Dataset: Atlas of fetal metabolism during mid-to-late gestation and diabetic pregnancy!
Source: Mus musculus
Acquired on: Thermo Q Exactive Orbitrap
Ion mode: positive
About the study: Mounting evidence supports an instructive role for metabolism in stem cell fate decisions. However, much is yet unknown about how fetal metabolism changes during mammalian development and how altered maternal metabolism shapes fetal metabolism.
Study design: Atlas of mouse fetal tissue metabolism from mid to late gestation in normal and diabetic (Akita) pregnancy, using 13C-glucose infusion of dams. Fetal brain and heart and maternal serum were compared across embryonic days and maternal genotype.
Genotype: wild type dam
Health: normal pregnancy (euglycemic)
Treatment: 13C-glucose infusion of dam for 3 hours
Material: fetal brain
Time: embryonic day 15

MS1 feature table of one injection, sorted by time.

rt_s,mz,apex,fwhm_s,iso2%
1112,418.854,2.9e4,14,-
1112,564.836,2.9e4,17,-
1112,374.890,2.5e4,14,-
1112,502.836,2.4e4,14,-
1112,480.854,2.1e4,14,-
1112,626.836,1.9e4,14,-
1112,268.901,1.9e4,14,-
1112,710.818,1.4e4,14,-
1115,350.846,4.9e4,17,-
1115,306.856,4.6e4,17,-
1115,290.909,3.6e4,17,-
1115,558.828,3.5e4,14,-
1115,228.909,3.4e4,21,-
1115,412.846,3.3e4,17,-
1115,186.917,3.1e4,17,-
1115,372.828,2.8e4,14,-
1115,84.911,1.9e4,31,-
1115,224.911,1.4e4,17,-
1115,86.909,7.1e3,17,-
1119,266.864,1.4e5,14,-
1119,328.864,7.3e4,14,-
1119,366.820,4.6e4,14,-
1119,574.802,3.9e4,14,-
1119,428.820,3.7e4,14,-
1119,156.945,2.2e4,37,-
1119,268.862,2.0e4,14,-
1119,490.820,1.9e4,17,-
1119,390.864,1.8e4,14,-
1119,368.818,9.1e3,14,-
1119,228.006,8.8e3,44,-
1119,308.880,8.6e3,17,-
1119,244.924,6.7e3,17,-
1122,202.891,5.7e4,34,-
1122,306.882,4.7e4,30,-
1122,244.882,4.1e4,34,-
1122,590.776,3.8e4,14,-
1122,322.830,3.4e4,24,-
1122,628.731,3.0e4,14,-
1122,728.687,2.3e4,20,-
1122,272.031,1.8e4,44,-
1122,528.776,1.6e4,20,-
1122,690.731,1.5e4,14,-
1122,124.943,1.3e4,34,-
1122,404.775,1.1e4,34,-
1122,178.902,1.1e4,34,-
1122,78.964,5.7e3,24,-
1125,282.838,1.6e5,30,-
1125,344.838,8.4e4,27,-
1125,444.794,4.8e4,27,-
1125,382.794,4.0e4,34,-
1125,644.706,3.3e4,38,-
1125,284.836,3.2e4,30,-
1125,544.750,2.5e4,38,-
1125,406.838,2.4e4,30,-
1125,160.846,2.0e4,27,-
1125,608.748,1.8e4,31,-
1125,828.642,1.5e4,31,-
1125,160.891,1.1e4,24,-
1129,80.954,4.9e4,34,-
1129,606.750,4.9e4,34,-
1129,94.940,4.5e4,34,-
1129,506.794,3.1e4,31,-
1129,94.905,2.9e4,34,-
1129,160.908,2.3e4,27,-
1129,164.897,1.9e4,31,-
1129,346.836,1.7e4,27,-
1129,844.617,1.7e4,38,-
1129,646.704,1.4e4,38,-
1129,806.661,1.3e4,41,-
1129,782.615,1.3e4,38,-
1129,626.723,1.2e4,41,-
1129,420.750,1.2e4,65,-
1129,160.907,1.1e4,24,-
1129,582.705,1.0e4,44,-
1129,212.115,9.3e3,65,-
1129,652.690,8.5e3,55,-
1129,546.747,8.4e3,31,-
1129,133.979,7.9e3,51,-
1129,826.634,7.8e3,27,-
1129,157.085,6.7e3,327,-
1132,360.812,1.9e5,27,-
1132,322.856,1.8e5,27,-
1132,122.945,1.4e5,37,-
1132,288.005,1.2e5,65,-
1132,460.768,9.9e4,27,-
1132,422.812,8.4e4,27,-
1132,277.093,7.6e4,82,14
1132,262.854,6.6e4,27,-
1132,398.768,6.0e4,31,-
1132,176.848,5.8e4,31,-
1132,362.810,5.7e4,24,-
1132,232.039,5.2e4,72,-
1132,462.766,3.7e4,27,-
1132,94.919,3.6e4,20,-
1132,176.812,3.1e4,20,-
1132,524.766,2.6e4,31,-
1132,822.635,2.6e4,31,-
1132,744.661,2.4e4,44,55
1132,421.171,2.4e4,72,-
1132,860.591,2.3e4,55,63
1132,424.810,2.2e4,27,-
1132,94.933,2.1e4,17,-
1132,706.705,2.1e4,24,-
1132,98.926,2.0e4,31,-
1132,176.860,1.9e4,13,-
1132,176.891,1.8e4,24,-
1132,380.782,1.7e4,20,-
1132,446.792,1.5e4,27,-
1132,356.776,1.4e4,27,-
1132,692.678,1.4e4,48,-
1132,824.634,1.3e4,38,-
1132,218.891,1.3e4,27,-
1132,846.614,1.2e4,27,-
1132,753.646,1.2e4,24,-
1132,482.750,1.2e4,34,-
1132,81.988,1.2e4,20,-
1132,684.690,1.2e4,27,-
1132,384.792,1.2e4,31,-
1132,180.877,1.1e4,13,-
1132,318.782,1.1e4,31,-
1132,711.655,1.0e4,31,-
1132,708.702,1.0e4,31,-
1132,351.130,1.0e4,93,-
1132,811.611,9.6e3,41,-
1132,792.633,8.8e3,51,-
1132,783.647,8.8e3,24,-
1132,610.701,8.6e3,58,-
1132,734.668,8.5e3,31,-
1132,508.792,8.4e3,13,-
1132,154.917,7.8e3,17,-
1132,174.917,6.7e3,61,-
1135,238.874,2.1e5,24,-
1135,438.786,1.6e5,24,36
1135,180.871,1.2e5,24,-
1135,476.742,1.1e5,27,-
1135,234.839,1.1e5,24,-
1135,300.810,9.7e4,24,-
1135,622.724,9.6e4,38,48
1135,638.697,8.7e4,58,-
1135,79.990,8.4e4,27,-
1135,538.742,8.0e4,27,-
1135,316.784,7.9e4,27,-
1135,522.768,7.1e4,27,-
1135,660.679,5.2e4,48,-
1135,240.873,5.0e4,24,-
1135,414.742,4.9e4,27,-
1135,478.740,4.5e4,31,-
1135,640.696,4.4e4,58,39
1135,560.724,4.0e4,38,50
1135,354.778,4.0e4,27,-
1135,676.653,3.9e4,58,-
1135,540.740,3.6e4,31,-
1135,324.854,3.5e4,31,-
1135,722.678,3.3e4,34,-
1135,370.752,3.1e4,27,-
1135,662.678,3.1e4,44,-
1135,160.923,3.0e4,24,-
1135,760.635,3.0e4,58,-
1135,740.652,2.1e4,54,-
1135,416.740,2.0e4,27,-
1135,776.609,2.0e4,54,-
1135,280.826,2.0e4,24,-
1135,400.766,2.0e4,34,-
1135,838.609,1.8e4,54,-
1135,222.901,1.7e4,31,-
1135,245.978,1.6e4,41,-
1135,498.724,1.5e4,31,-
1135,342.826,1.5e4,20,-
1135,178.899,1.4e4,20,-
1135,178.847,1.3e4,24,-
1135,372.750,1.3e4,27,-
1135,960.547,1.3e4,31,-
1135,350.005,1.2e4,38,-
1135,178.864,1.2e4,20,-
1135,302.808,1.1e4,20,-
1135,682.659,1.1e4,41,-
1135,143.926,1.0e4,20,-
1135,220.863,1.0e4,24,-
1135,240.885,1.0e4,45,-
1135,702.668,1.0e4,41,-
1135,591.723,9.5e3,38,-
1135,436.723,9.4e3,38,-
1135,962.545,9.3e3,51,-
1135,769.620,9.3e3,38,-
1135,800.587,8.9e3,51,-
1135,618.688,8.9e3,45,-
1135,802.623,8.9e3,24,-
1135,749.642,8.8e3,48,-
1135,946.569,8.8e3,38,-
1135,695.681,8.0e3,17,-
1135,280.843,8.0e3,13,-
1135,480.737,7.5e3,41,-
1135,880.563,7.3e3,41,-
1139,243.979,1.2e5,45,-
1139,176.899,7.1e4,24,-
1139,172.919,4.3e4,79,-
1139,176.938,3.4e4,27,-
1139,137.980,3.2e4,93,-
1139,576.697,3.2e4,58,-
1139,738.653,3.2e4,38,-
1139,94.955,2.8e4,24,-
1139,152.920,2.6e4,82,-
1139,94.933,2.3e4,31,-
1139,290.003,2.1e4,55,-
1139,678.651,2.0e4,58,49
1139,160.954,1.7e4,20,-
1139,578.695,1.7e4,51,-
1139,273.072,1.6e4,41,-
1139,112.931,1.4e4,65,-
1139,198.898,1.4e4,31,-
1139,691.679,1.4e4,34,-
1139,236.837,1.2e4,17,-
1139,798.590,1.2e4,51,-
1139,878.563,1.2e4,28,-
1139,340.802,9.6e3,24,-
1139,922.590,9.2e3,45,-
1139,599.710,9.2e3,51,-
1139,898.545,8.9e3,34,-
1139,159.958,8.9e3,34,-
1139,882.570,8.4e3,55,-
1139,514.697,7.9e3,45,-
1139,664.676,7.8e3,34,-
1139,228.885,7.7e3,65,-
1139,784.646,7.7e3,24,-
1142,198.922,6.5e4,65,-
1142,176.901,5.4e4,31,-
1142,94.920,3.6e4,24,-
1142,94.906,2.7e4,17,-
1142,153.957,2.3e4,100,-
1142,762.634,2.3e4,48,-
1142,724.678,1.7e4,34,-
1142,876.564,1.6e4,51,-
1142,778.607,1.3e4,48,-
1142,650.688,1.1e4,48,-
1142,699.665,1.1e4,45,-
1142,791.635,1.0e4,27,-
1142,289.009,9.5e3,48,-
1142,698.634,9.0e3,55,-
1142,750.642,8.4e3,41,-
1142,751.642,7.7e3,34,-
1142,752.644,7.5e3,24,-
1142,614.652,6.2e3,48,-
1146,94.920,2.5e4,28,-
1146,742.655,1.5e4,41,-
1146,840.608,1.4e4,41,-
1146,944.573,1.3e4,44,-
1146,250.095,1.3e4,38,-
1146,669.665,1.2e4,38,-
1146,710.656,1.1e4,27,-
1146,250.008,1.0e4,75,-
1146,719.642,1.0e4,28,-
1146,649.688,9.9e3,51,-
1146,611.700,9.7e3,55,-
1146,249.945,7.5e3,68,-
1146,803.623,6.8e3,34,-
1146,850.598,6.7e3,28,-
1146,118.100,6.6e3,171,-
1149,157.979,1.6e4,79,-
1149,568.710,8.4e3,38,-
1149,780.609,7.1e3,48,-
1153,700.665,9.4e3,45,-
1153,619.687,9.3e3,51,-
1156,592.722,6.1e3,38,-
1170,577.697,5.3e3,27,-
1173,256.862,6.1e3,24,-
1173,198.006,5.6e3,34,-
1177,418.754,1.5e4,31,-
1177,212.068,7.4e3,59,-
1177,470.699,5.1e3,13,-
1180,212.105,3.8e4,79,-
1180,212.125,3.3e4,27,-
1180,254.864,3.1e4,72,-
1180,336.809,2.3e4,38,-
1180,234.864,2.1e4,34,-
1180,290.831,1.6e4,38,-
1180,332.787,1.5e4,41,-
1180,372.776,1.3e4,34,-
1180,454.722,1.3e4,34,-
1180,236.862,9.7e3,34,-
1180,387.961,9.6e3,48,-
1180,536.665,8.9e3,24,-
1180,235.902,8.2e3,38,-
1180,300.200,8.1e3,219,-
1180,374.774,7.8e3,27,-
1180,250.806,7.6e3,20,-
1180,462.144,7.5e3,219,-
1180,456.719,7.5e3,24,-
1180,500.699,6.7e3,27,-
1180,240.170,6.4e3,164,-
1180,101.071,6.1e3,76,-
1180,220.177,6.1e3,208,-
1180,280.843,5.6e3,31,-
1180,277.198,4.9e3,27,-
1180,116.107,4.8e3,88,-
1183,356.802,1.2e4,34,-
1183,332.840,1.2e4,31,-
1183,212.851,9.8e3,38,-
1183,520.692,7.5e3,27,-
1183,402.780,6.9e3,27,-
1183,292.829,5.9e3,20,-
1187,212.058,4.5e4,107,-
1187,250.842,2.6e4,45,-
1187,320.835,1.3e4,41,-
1187,438.748,9.7e3,38,-
1187,252.840,5.4e3,20,-
1190,194.876,2.8e4,82,-
1190,238.890,2.0e4,34,-
1190,274.857,1.7e4,24,-
1190,316.814,1.5e4,28,-
1190,250.896,1.2e4,38,-
1190,174.895,1.0e4,82,-
1190,410.818,8.8e3,31,-
1190,422.774,8.4e3,18,-
1190,316.867,8.0e3,25,-
1190,154.917,7.7e3,34,-
1190,294.885,6.9e3,24,-
1190,406.838,6.5e3,14,-
1190,504.718,6.4e3,14,-
1190,446.792,6.3e3,17,-
1190,276.855,5.4e3,14,-
1190,354.823,4.4e3,14,-
1194,218.891,2.8e4,28,-
1194,366.820,9.6e3,24,-
1194,428.820,8.7e3,25,-
1194,244.882,8.5e3,24,-
1194,220.889,8.0e3,24,-
1194,371.987,7.5e3,18,-
1194,212.911,5.9e3,18,-
1194,118.120,5.7e3,39,-
1194,398.812,5.5e3,14,-
1194,253.146,3.9e3,42,-
1197,234.869,2.5e4,24,-
1197,266.864,2.5e4,28,-
1197,156.945,2.1e4,39,-
1197,258.883,1.4e4,24,-
1197,394.844,1.3e4,24,-
1197,300.840,1.2e4,24,-
1197,196.877,1.1e4,21,-
1197,328.864,1.1e4,24,-
1197,200.935,8.2e3,32,-
1197,212.940,8.0e3,35,-
1197,372.862,7.0e3,21,-
1197,228.006,6.6e3,32,-
1197,328.873,6.4e3,17,-
1201,184.919,5.4e4,35,-
1201,212.174,3.0e4,31,-
1201,272.032,1.9e4,39,-
1201,222.916,1.5e4,32,-
1201,211.956,1.3e4,42,-
1201,212.050,1.1e4,49,-
1201,235.956,9.9e3,49,-
1201,180.903,9.7e3,46,-
1201,244.924,6.6e3,28,-
1201,266.906,5.9e3,18,-
1201,218.041,5.6e3,45,-
1201,322.901,5.6e3,32,-
1201,406.799,5.5e3,14,-
1201,300.893,5.4e3,14,-
1201,196.937,4.6e3,18,-
1201,182.948,4.5e3,14,-
1204,209.068,7.6e4,87,8
1204,142.026,3.1e4,63,-
1204,202.917,3.0e4,32,-
1204,178.902,2.5e4,35,-
1204,136.946,2.0e4,42,-
1204,289.933,1.9e4,35,-
1204,146.925,1.7e4,39,-
1204,212.053,1.6e4,108,-
1204,219.929,1.4e4,35,-
1204,312.898,1.3e4,36,-
1204,212.077,1.2e4,55,-
1204,158.921,1.2e4,32,-
1204,234.922,1.2e4,35,-
1204,356.888,1.2e4,42,-
1204,434.866,1.1e4,46,-
1204,290.917,1.0e4,35,-
1204,367.909,8.4e3,49,-
1204,308.881,7.6e3,39,-
1204,454.811,7.1e3,25,-
1204,278.911,7.0e3,35,-
1204,152.923,6.0e3,39,-
1204,312.024,5.5e3,18,-
1204,350.847,5.3e3,14,-
1204,342.168,4.8e3,201,-
1204,228.909,4.3e3,21,-
1208,242.909,1.2e4,36,-
1208,250.890,1.2e4,39,-
1208,284.866,1.1e4,46,-
1208,438.837,1.0e4,112,-
1208,378.872,9.5e3,153,-
1208,204.915,6.2e3,25,-
1208,400.879,5.5e3,129,-
1208,313.932,5.1e3,25,-
1208,500.867,4.1e3,14,-
1211,218.895,2.7e4,57,-
1211,390.875,1.1e4,35,-
1211,312.890,7.5e3,32,-
1211,180.101,4.5e3,84,-
1215,212.114,1.6e4,84,-
1215,144.042,6.3e3,181,-
